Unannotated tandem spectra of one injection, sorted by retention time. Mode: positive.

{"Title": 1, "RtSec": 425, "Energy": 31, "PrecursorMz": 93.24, "moz": [57.18,75.15], "y": [108,999]}

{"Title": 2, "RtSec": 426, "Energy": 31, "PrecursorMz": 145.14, "moz": [85.13,99.11,127.03], "y": [477,234,999]}

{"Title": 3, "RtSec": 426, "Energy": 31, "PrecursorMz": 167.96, "moz": [107.15,121.12,122.10,123.10,125.08,139.18,140.21,149.05,150.01,151.18], "y": [81,397,178,104,113,254,288,514,999,273]}

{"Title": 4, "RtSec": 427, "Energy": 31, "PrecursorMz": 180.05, "moz": [112.16,132.13,133.07,134.13,135.11,151.04,152.10,161.07,162.01,163.05], "y": [66,96,699,667,144,480,427,220,840,999]}

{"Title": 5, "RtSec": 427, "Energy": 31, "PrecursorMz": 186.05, "moz": [104.05,110.08,120.11,139.10,142.90,157.12,167.08,168.08,169.01,170.08], "y": [108,378,137,111,175,108,502,230,397,999]}

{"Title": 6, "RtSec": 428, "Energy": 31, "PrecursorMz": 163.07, "moz": [89.17,107.08,117.06,119.11,132.02,133.88,135.08,143.99,145.12,145.99], "y": [285,999,252,75,118,94,69,140,326,439]}

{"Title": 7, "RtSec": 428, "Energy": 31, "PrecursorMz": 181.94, "moz": [133.16,134.13,135.13,136.11,154.11,163.32,164.02], "y": [539,999,435,68,122,191,418]}

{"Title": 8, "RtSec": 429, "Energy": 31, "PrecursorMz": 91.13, "moz": [72.35,73.09], "y": [72,999]}

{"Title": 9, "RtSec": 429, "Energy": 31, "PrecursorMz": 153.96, "moz": [93.17,95.13,107.17,109.21,121.05,125.12,126.19,135.08,135.96], "y": [40,77,75,107,48,75,45,380,999]}

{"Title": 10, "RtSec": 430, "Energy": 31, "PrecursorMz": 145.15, "moz": [85.14,99.03,127.02], "y": [590,259,999]}

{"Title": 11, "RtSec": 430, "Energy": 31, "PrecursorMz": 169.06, "moz": [107.10,109.02,123.14,139.99,141.13,150.22,151.07,152.06], "y": [70,85,132,65,471,135,999,49]}

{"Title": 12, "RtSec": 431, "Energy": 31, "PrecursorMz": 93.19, "moz": [57.15,75.07], "y": [105,999]}

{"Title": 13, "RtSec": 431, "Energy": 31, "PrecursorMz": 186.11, "moz": [104.10,110.09,120.09,139.14,142.89,157.07,167.09,168.09,169.00,170.02], "y": [94,363,142,99,200,120,402,225,397,999]}

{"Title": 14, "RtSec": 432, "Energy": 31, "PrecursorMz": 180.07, "moz": [132.29,133.15,134.15,135.12,145.20,150.98,152.09,161.22,162.08,163.07], "y": [80,863,919,248,79,428,511,237,851,999]}

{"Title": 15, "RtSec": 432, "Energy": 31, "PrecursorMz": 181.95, "moz": [133.17,134.13,135.10,136.18,153.12,154.15,163.28,163.95], "y": [522,999,407,61,45,151,209,463]}

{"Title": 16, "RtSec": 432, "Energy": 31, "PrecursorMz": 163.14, "moz": [89.15,107.05,117.04,119.12,132.06,134.07,135.06,144.06,145.12,145.98], "y": [304,999,287,100,104,90,105,102,395,649]}

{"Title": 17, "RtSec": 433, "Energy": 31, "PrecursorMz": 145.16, "moz": [85.14,86.19,99.12,127.02], "y": [588,43,218,999]}

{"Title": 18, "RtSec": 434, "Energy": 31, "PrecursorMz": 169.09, "moz": [107.18,109.21,123.21,140.12,141.09,150.24,151.08,152.05], "y": [69,79,144,50,567,130,999,47]}

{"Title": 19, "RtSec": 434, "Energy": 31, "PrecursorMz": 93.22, "moz": [57.16,75.12], "y": [133,999]}

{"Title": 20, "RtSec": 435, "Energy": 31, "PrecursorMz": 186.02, "moz": [104.17,110.09,120.03,139.12,142.90,157.09,167.07,168.17,169.03,170.09], "y": [93,457,127,112,182,137,513,283,330,999]}

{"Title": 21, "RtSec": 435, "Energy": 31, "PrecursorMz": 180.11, "moz": [132.16,133.10,134.14,135.20,145.12,151.07,152.14,161.31,162.06,163.05], "y": [85,799,893,202,48,301,426,214,718,999]}

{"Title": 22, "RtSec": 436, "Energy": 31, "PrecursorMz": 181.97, "moz": [133.16,134.14,135.14,136.14,153.12,154.18,163.23,163.99], "y": [491,999,388,52,41,157,178,492]}

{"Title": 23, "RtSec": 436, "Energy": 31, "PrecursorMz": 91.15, "moz": [73.12], "y": [999]}

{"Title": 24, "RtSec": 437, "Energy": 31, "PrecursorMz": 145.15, "moz": [85.14,86.18,99.11,127.03], "y": [655,43,197,999]}

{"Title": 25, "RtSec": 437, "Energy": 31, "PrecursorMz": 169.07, "moz": [107.15,109.13,123.12,140.17,141.12,150.33,151.10,152.17], "y": [70,92,169,67,553,196,999,57]}

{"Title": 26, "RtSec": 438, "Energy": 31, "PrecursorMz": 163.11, "moz": [89.17,100.99,107.06,117.06,132.07,135.08,144.05,145.05,145.96,147.12], "y": [311,91,999,280,69,99,107,311,446,76]}

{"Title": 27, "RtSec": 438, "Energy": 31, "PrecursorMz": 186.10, "moz": [110.10,120.09,123.12,139.06,142.94,157.13,167.09,168.14,169.07,170.00], "y": [379,110,82,95,178,102,406,245,391,999]}

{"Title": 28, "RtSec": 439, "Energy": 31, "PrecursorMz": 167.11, "moz": [107.08,120.16,121.20,123.18,125.15,138.14,139.11,148.01,149.05,150.10], "y": [176,952,999,166,161,260,375,147,902,142]}

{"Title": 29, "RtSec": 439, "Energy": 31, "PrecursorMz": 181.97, "moz": [133.16,134.14,135.10,136.19,154.05,163.25,163.97], "y": [519,999,422,78,134,173,476]}

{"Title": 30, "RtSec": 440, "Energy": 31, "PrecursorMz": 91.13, "moz": [73.04], "y": [999]}

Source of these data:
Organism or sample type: Rattus norvegicus
Instrument: Thermo Q Exactive Orbitrap
Method: positive mode, reversed phase C18-PFP
Material: brain tissue
This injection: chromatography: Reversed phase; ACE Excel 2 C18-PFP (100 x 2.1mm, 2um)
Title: Cocaine administration and withdrawal
